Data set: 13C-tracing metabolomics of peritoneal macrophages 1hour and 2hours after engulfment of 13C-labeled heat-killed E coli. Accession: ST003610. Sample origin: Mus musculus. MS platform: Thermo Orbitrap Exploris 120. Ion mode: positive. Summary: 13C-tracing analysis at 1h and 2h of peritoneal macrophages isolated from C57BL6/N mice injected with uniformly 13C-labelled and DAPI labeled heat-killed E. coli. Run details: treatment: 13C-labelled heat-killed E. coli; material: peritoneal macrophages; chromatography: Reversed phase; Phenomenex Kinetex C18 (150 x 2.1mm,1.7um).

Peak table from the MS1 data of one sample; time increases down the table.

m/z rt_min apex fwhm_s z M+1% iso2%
151.075 2.07 1.6e5 2 - - -
702.544 2.07 1.1e5 24 - - -
739.404 2.07 9.9e4 1 - - -
210.185 2.07 9.5e4 2 - - -
99.014 2.07 7.9e4 6 - - -
223.169 2.07 5.9e4 8 - - -
631.316 2.07 5.0e4 1 - - -
552.306 2.07 3.9e4 2 - - -
375.212 2.07 1.8e5 2 - - -
376.306 2.07 1.7e5 2 - - -
767.542 2.07 1.6e5 16 - - -
369.204 2.07 1.5e5 2 - - -
277.216 2.07 1.5e5 2 - - -
192.138 2.07 1.3e5 2 - - -
348.274 2.07 1.2e5 1 - - -
385.167 2.07 9.6e4 2 - - -
470.309 2.07 8.9e4 2 - - -
387.168 2.07 8.3e4 1 - - -
335.306 2.07 8.0e4 14 - - -
705.453 2.07 7.7e4 1 - - -
211.132 2.07 6.7e4 2 - - -
836.544 2.07 5.5e4 12 1 61 -
181.122 2.07 5.4e4 3 - - -
411.188 2.07 5.1e4 1 - - -
239.201 2.07 4.7e4 7 - - -
260.168 2.07 4.6e4 3 - - -
165.091 2.07 4.4e4 1 - - -
169.159 2.07 4.2e4 5 - - -
304.300 2.07 4.0e5 2 1 23 -
255.232 2.07 1.8e5 4 1 16 -
767.435 2.07 1.3e5 1 1 54 -
341.196 2.07 5.4e4 1 - - -
307.188 2.07 4.6e4 5 - - -
819.518 2.07 4.6e4 10 - - -
183.138 2.07 4.1e4 3 - - -
124.087 2.08 4.4e5 1 - - -
153.114 2.08 2.3e5 1 - - -
448.342 2.08 1.7e5 2 - - -
243.196 2.08 6.3e4 3 - - -
225.185 2.08 5.7e4 15 - - -
690.507 2.08 5.7e4 9 - - -
224.992 2.08 4.4e4 19 - - -
225.148 2.08 9.9e4 1 - - -
273.242 2.08 6.2e4 8 - - -
703.509 2.08 5.8e4 6 2 97 -
834.655 2.08 5.7e4 3 - - -
323.183 2.08 5.2e4 4 - - -
371.327 2.09 7.5e5 2 1 21 -
393.309 2.09 4.3e5 2 1 22 -
766.539 2.09 3.2e5 15 - - -
424.342 2.09 1.7e5 2 - - -
675.544 2.09 9.2e4 15 - - -
279.156 2.09 6.8e4 3 - - -
531.241 2.09 6.7e4 2 - - -
341.251 2.09 4.8e4 12 - - -
794.603 2.09 4.4e4 5 - - -
89.619 2.09 4.2e4 14 - - -
744.554 2.09 1.4e5 23 1 51 -
718.529 2.09 9.1e4 11 - - -
386.327 2.09 8.3e4 2 - - -
383.259 2.09 6.5e4 13 - - -
329.005 2.10 3.4e5 1 - - -
327.008 2.10 3.1e5 1 - - -
407.346 2.10 2.9e5 23 - - -
199.180 2.10 1.1e5 2 - - -
311.185 2.10 1.1e5 1 - - -
299.183 2.10 9.5e4 2 - - -
793.559 2.10 9.2e4 16 1 44 -
331.002 2.10 9.1e4 1 - - -
706.595 2.10 7.7e4 16 - - -
705.527 2.10 7.5e4 18 - - -
828.552 2.10 2.3e5 14 1 56 -
102.092 2.10 1.4e5 34 - - -
547.492 2.10 1.1e5 10 - - -
804.553 2.10 1.1e5 18 1 52 -
209.154 2.10 1.1e5 5 - - -
454.293 2.10 4.4e4 2 - - -
258.279 2.11 3.2e5 4 1 23 -
382.333 2.11 5.3e4 31 - - -
716.523 2.11 7.8e5 18 1 45 -
398.340 2.11 3.0e5 19 - - -
767.434 2.11 2.1e5 2 - - -
342.780 2.11 1.1e5 14 3 45 -
404.124 2.11 9.4e4 1 - - -
457.205 2.11 7.1e4 3 - - -
399.349 2.11 6.2e4 4 - - -
755.541 2.11 4.3e4 8 - - -
676.547 2.11 4.2e4 8 - - -
144.982 2.11 8.4e5 9 - - -
517.291 2.11 2.5e5 2 1 41 -
298.347 2.11 2.5e5 2 1 25 -
501.296 2.11 2.5e5 2 - - -
540.307 2.11 2.0e5 2 - - -
783.574 2.11 2.0e5 20 - - -
476.265 2.11 1.6e5 2 - - -
473.265 2.11 1.6e5 2 - - -
542.323 2.11 1.5e5 1 - - -
499.280 2.11 1.4e5 3 - - -
351.283 2.11 1.1e5 11 2 51 -
515.275 2.11 8.1e4 2 - - -
488.301 2.11 7.7e4 2 - - -
681.496 2.11 7.7e4 2 - - -
554.273 2.11 7.7e4 2 - - -
135.080 2.11 7.4e4 3 - - -
353.299 2.11 6.8e4 14 - - -
452.249 2.11 6.6e4 3 - - -
524.275 2.11 6.0e4 5 - - -
279.232 2.11 5.5e4 21 - - -
472.270 2.11 4.8e4 2 - - -
480.309 2.11 4.3e4 1 - - -
346.332 2.11 3.9e4 1 - - -
483.249 2.12 9.7e5 2 1 26 5
846.443 2.12 8.8e5 1 1 61 20
281.138 2.12 4.2e5 2 1 20 -
458.254 2.12 3.0e5 2 - - -
867.372 2.12 2.4e5 1 1 57 -
446.254 2.12 1.9e5 2 1 28 -
295.118 2.12 1.8e5 2 - - -
119.085 2.12 1.7e5 2 - - -
397.201 2.12 1.7e5 2 1 26 -
407.848 2.12 1.6e5 21 2 31 -
344.289 2.12 1.3e5 18 - - -
172.170 2.12 1.2e5 2 - - -
738.505 2.12 1.1e5 22 - - -
555.318 2.12 9.5e4 2 - - -
271.188 2.12 9.5e4 2 - - -
572.359 2.12 8.9e4 1 - - -
330.337 2.12 8.8e4 2 - - -
527.276 2.12 7.9e4 1 - - -
249.206 2.12 7.3e4 2 - - -
505.181 2.12 6.6e4 2 - - -
538.387 2.12 6.3e4 6 - - -
299.149 2.12 5.8e4 2 - - -
391.725 2.12 5.4e4 2 - - -
177.055 2.12 5.3e4 1 - - -
237.185 2.12 4.7e4 3 - - -
109.299 2.12 4.7e4 2 - - -
103.803 2.12 4.5e4 1 - - -
295.191 2.12 1.8e5 2 - - -
352.793 2.12 1.3e5 17 - - -
787.669 2.12 9.4e4 18 1 44 -
462.249 2.12 8.8e4 2 - - -
151.112 2.12 7.9e4 3 - - -
255.582 2.12 6.7e4 1 - - -
87.055 2.12 6.4e4 3 - - -
130.098 2.12 6.1e4 6 - - -
235.133 2.12 6.0e4 2 - - -
429.399 2.12 5.3e4 1 - - -
678.507 2.12 4.6e4 14 - - -
399.850 2.12 4.4e4 6 - - -
811.669 2.13 3.8e5 23 - - -
546.488 2.13 2.9e5 12 - - -
119.086 2.13 1.1e5 3 - - -
681.997 2.13 9.6e4 3 - - -
505.354 2.13 8.3e4 2 - - -
724.570 2.13 7.4e4 2 - - -
787.596 2.13 5.0e4 15 - - -
406.840 2.13 5.0e4 10 - - -
343.286 2.13 1.0e6 37 - - -
809.590 2.13 1.2e5 15 - - -
183.174 2.13 1.1e5 7 - - -
728.560 2.13 4.6e4 7 - - -
201.185 2.14 3.0e5 2 1 16 -
545.286 2.14 2.0e5 2 - - -
733.558 2.14 1.2e5 16 - - -
378.212 2.14 8.5e4 1 - - -
767.578 2.14 7.7e4 18 - - -
101.108 2.14 7.3e4 1 - - -
779.579 2.14 4.7e4 6 - - -
841.500 2.14 4.0e4 8 - - -
701.560 2.14 7.6e5 16 1 40 -
814.688 2.14 5.3e5 25 - - -
704.524 2.14 2.3e5 12 - - -
792.555 2.14 1.5e5 17 - - -
461.327 2.14 1.2e5 2 2 61 -
526.293 2.14 1.1e5 4 1 40 -
444.369 2.14 1.1e5 2 - - -
763.605 2.14 1.1e5 24 - - -
422.324 2.14 1.0e5 2 - - -
115.087 2.14 1.0e5 5 - - -
814.547 2.14 1.0e5 1 - - -
724.568 2.14 9.0e4 2 - - -
414.389 2.14 7.6e4 1 - - -
373.295 2.14 7.2e4 1 - - -
661.960 2.14 6.9e4 4 - - -
463.805 2.14 6.8e4 1 - - -
165.164 2.14 5.3e4 3 - - -
255.195 2.14 5.3e4 3 - - -
838.633 2.14 4.6e4 8 - - -
253.216 2.14 4.5e4 16 - - -
528.308 2.14 4.0e4 2 - - -
413.287 2.15 2.6e5 2 1 24 -
300.290 2.15 2.0e5 2 - - -
416.396 2.15 1.8e5 2 - - -
439.314 2.15 1.3e5 2 2 53 -
441.792 2.15 9.8e4 1 - - -
485.818 2.15 4.9e4 1 - - -
343.787 2.15 4.2e5 24 - - -
398.842 2.15 1.6e5 23 - - -
137.133 2.15 1.1e5 2 - - -
419.778 2.15 7.1e4 2 - - -
256.227 2.15 5.1e4 2 - - -
737.593 2.15 4.2e4 2 - - -
80.504 2.16 7.0e5 5 - - -
659.482 2.16 2.1e5 4 2 72 -
818.606 2.16 1.8e5 18 1 57 -
815.697 2.16 1.8e5 28 - - -
802.536 2.16 1.3e5 12 - - -
417.301 2.16 9.7e4 2 - - -
761.578 2.16 6.1e4 14 - - -
816.569 2.16 6.1e4 2 - - -
739.509 2.16 5.2e4 16 - - -
383.168 2.16 4.8e4 2 - - -
707.542 2.16 4.0e4 3 - - -
746.606 2.16 6.0e5 23 - - -
807.573 2.16 5.7e5 20 1 37 -
782.571 2.16 3.6e5 20 - - -
720.591 2.16 2.8e5 32 1 39 -
381.330 2.16 2.3e5 43 - - -
786.592 2.16 2.2e5 18 - - -
728.516 2.16 2.2e5 2 1 39 -
250.119 2.16 1.5e5 1 - - -
772.543 2.16 1.4e5 2 1 41 -
772.622 2.16 1.4e5 31 - - -
84.286 2.16 1.3e5 21 - - -
184.073 2.16 7.3e4 17 - - -
253.264 2.16 6.4e4 6 - - -
87.177 2.16 6.4e4 21 - - -
733.471 2.16 5.2e4 2 - - -
99.056 2.16 9.5e5 1 - - -
502.293 2.16 4.2e5 2 1 29 -
101.035 2.16 3.4e5 1 - - -
212.201 2.16 2.1e5 2 - - -
834.602 2.16 1.6e5 22 - - -
96.056 2.16 6.0e4 3 - - -
385.333 2.16 5.8e4 18 - - -
183.138 2.16 5.7e4 4 - - -
84.064 2.16 5.3e4 5 - - -
662.461 2.16 5.0e4 4 - - -
397.333 2.16 4.9e4 14 - - -
797.625 2.16 4.6e4 16 - - -
727.567 2.16 4.0e4 12 - - -
780.553 2.17 1.0e6 22 1 48 -
684.490 2.17 2.5e5 2 1 46 -
155.129 2.17 2.5e5 5 - - -
103.087 2.17 1.4e5 3 - - -
766.574 2.17 1.4e5 19 - - -
689.445 2.17 9.9e4 2 - - -
169.108 2.17 7.3e4 1 - - -
166.097 2.17 6.5e4 2 - - -
834.655 2.17 5.3e4 2 - - -
85.040 2.17 4.3e4 2 - - -
153.127 2.17 4.0e4 2 - - -
156.077 2.17 4.0e4 4 - - -
86.060 2.17 4.0e4 2 - - -
785.589 2.17 6.9e5 22 - - -
640.464 2.17 3.2e5 2 1 36 -
342.278 2.17 2.6e5 14 - - -
793.594 2.17 1.1e5 20 - - -
724.566 2.17 9.9e4 9 1 37 -
645.419 2.17 8.4e4 2 - - -
765.525 2.17 4.6e4 9 - - -
408.293 2.18 4.1e5 2 1 23 -
596.437 2.18 3.1e5 2 1 36 -
723.542 2.18 1.4e5 14 - - -
286.310 2.18 1.1e5 4 - - -
191.143 2.18 8.3e4 1 - - -
478.293 2.18 8.1e4 2 - - -
327.271 2.18 6.8e4 10 - - -
460.233 2.18 5.7e4 1 - - -
207.174 2.18 4.5e4 14 - - -
640.950 2.18 4.3e4 2 - - -
552.411 2.18 2.7e5 2 1 38 -
235.133 2.18 1.1e5 1 - - -
557.366 2.18 1.1e5 2 - - -
112.520 2.18 1.0e5 5 - - -
601.393 2.18 9.8e4 2 - - -
370.368 2.18 9.1e4 2 - - -
773.625 2.18 7.3e4 15 - - -
257.115 2.18 4.4e4 1 - - -
837.677 2.18 4.2e4 11 - - -
288.253 2.19 1.9e5 2 - - -
183.080 2.19 1.6e5 2 - - -
513.340 2.19 7.4e4 3 - - -
478.322 2.19 5.0e4 1 - - -
508.385 2.19 2.7e5 2 1 35 -
464.358 2.19 2.3e5 2 1 20 -
337.105 2.19 1.3e5 2 - - -
469.314 2.19 8.5e4 2 - - -
391.229 2.19 6.9e4 19 - - -
652.369 2.19 4.5e4 2 - - -
755.541 2.19 4.2e4 2 - - -
190.159 2.19 4.2e4 6 - - -
128.118 2.20 9.3e5 1 - - -
87.092 2.20 9.0e5 1 - - -
126.103 2.20 8.7e5 1 - - -
101.071 2.20 6.9e5 3 - - -
110.071 2.20 6.2e5 3 - - -
111.092 2.20 5.9e5 1 - - -
112.087 2.20 4.8e5 1 - - -
97.076 2.20 4.7e5 1 - - -
153.114 2.20 4.4e5 3 - - -
122.071 2.20 3.0e5 1 - - -
637.469 2.20 2.7e5 4 2 85 -
307.188 2.20 2.1e5 2 - - -
113.107 2.20 2.0e5 1 - - -
138.103 2.20 2.0e5 1 - - -
115.050 2.20 2.0e5 3 - - -
140.118 2.20 1.6e5 1 - - -
302.233 2.20 1.4e5 2 - - -
109.076 2.20 1.3e5 1 - - -
420.332 2.20 1.2e5 2 - - -
117.066 2.20 7.9e4 2 - - -
227.201 2.20 6.5e4 4 - - -
803.540 2.20 6.1e4 15 - - -
127.087 2.20 5.2e4 4 - - -
181.108 2.20 5.1e4 2 - - -
406.748 2.20 4.9e4 2 - - -
168.113 2.20 4.0e4 2 - - -
332.331 2.20 4.4e5 3 1 25 -
788.617 2.20 4.4e5 43 1 50 14
760.576 2.20 3.3e5 20 - - -
747.610 2.20 2.9e5 23 1 23 -
835.605 2.20 1.0e5 15 - - -
639.946 2.20 9.6e4 5 2 86 -
391.725 2.20 7.3e4 6 - - -
368.301 2.20 7.3e4 1 - - -
376.306 2.20 6.7e4 2 - - -
814.573 2.20 6.2e4 16 - - -
285.206 2.20 6.1e4 2 - - -
84.398 2.20 5.6e4 19 - - -
814.634 2.20 5.6e4 18 - - -
831.572 2.20 4.4e4 14 - - -
428.373 2.20 4.8e5 3 1 27 -
281.248 2.21 1.2e5 4 - - -
299.258 2.21 1.2e5 2 - - -
568.340 2.21 9.7e4 2 - - -
209.154 2.21 9.6e4 2 - - -
657.325 2.21 8.0e4 4 - - -
224.992 2.21 4.1e4 4 - - -
742.539 2.21 5.5e5 19 - - -
727.537 2.21 3.4e5 17 - - -
792.591 2.21 1.9e5 18 - - -
193.122 2.21 1.7e5 2 - - -
682.487 2.21 1.2e5 15 - - -
297.242 2.21 9.9e4 18 - - -
452.322 2.21 5.5e4 8 - - -
663.454 2.22 8.1e5 16 1 45 13
390.229 2.22 2.1e5 12 2 70 -
78.175 2.22 1.4e5 22 - - -
414.358 2.22 1.2e5 2 - - -
80.727 2.22 8.0e4 15 - - -
720.556 2.22 6.8e4 18 - - -
78.287 2.22 5.4e4 26 - - -
75.609 2.22 5.3e4 13 - - -
615.455 2.22 3.9e5 4 2 74 -
110.522 2.22 2.9e5 12 - - -
530.288 2.22 1.8e5 2 1 36 -
201.185 2.22 1.8e5 2 - - -
724.570 2.22 8.7e4 7 - - -
149.060 2.22 8.2e4 2 - - -
182.009 2.22 7.2e4 2 - - -
494.324 2.22 6.4e4 3 - - -
99.014 2.22 5.8e4 16 - - -
199.169 2.22 5.4e4 4 - - -
425.356 2.22 5.2e4 36 - - -
200.201 2.22 4.9e4 13 - - -
748.515 2.23 2.1e5 20 - - -
775.546 2.23 4.2e4 8 - - -
788.673 2.23 4.0e4 6 - - -
70.065 2.23 1.0e5 2 - - -
754.566 2.23 6.7e4 9 - - -
372.347 2.23 6.2e4 3 - - -
186.185 2.23 4.8e4 2 - - -
681.484 2.24 5.0e5 16 - - -
743.542 2.24 2.6e5 16 - - -
617.933 2.24 1.5e5 4 2 71 -
129.122 2.24 7.6e4 6 - - -
144.113 2.24 6.5e4 6 - - -
710.519 2.24 6.0e4 16 - - -
90.008 2.24 5.3e4 7 - - -
825.657 2.24 4.2e4 3 - - -
520.340 2.24 3.9e4 2 - - -
726.464 2.24 4.8e4 22 - - -
281.295 2.25 1.6e5 7 - - -
702.214 2.25 1.2e5 5 1 58 -
112.519 2.25 6.8e4 2 - - -
270.605 2.25 5.8e4 17 - - -
728.541 2.25 5.3e4 15 - - -
708.512 2.25 4.2e5 20 - - -
251.128 2.25 1.8e5 2 - - -
238.217 2.25 1.7e5 2 - - -
544.340 2.25 9.4e4 5 - - -
354.285 2.25 8.6e4 10 - - -
830.569 2.25 8.6e4 16 - - -
440.410 2.25 4.9e4 1 - - -
115.964 2.25 4.7e4 9 - - -
506.288 2.25 4.6e4 1 - - -
445.120 2.25 4.4e4 4 - - -
813.685 2.25 1.0e6 24 - - -
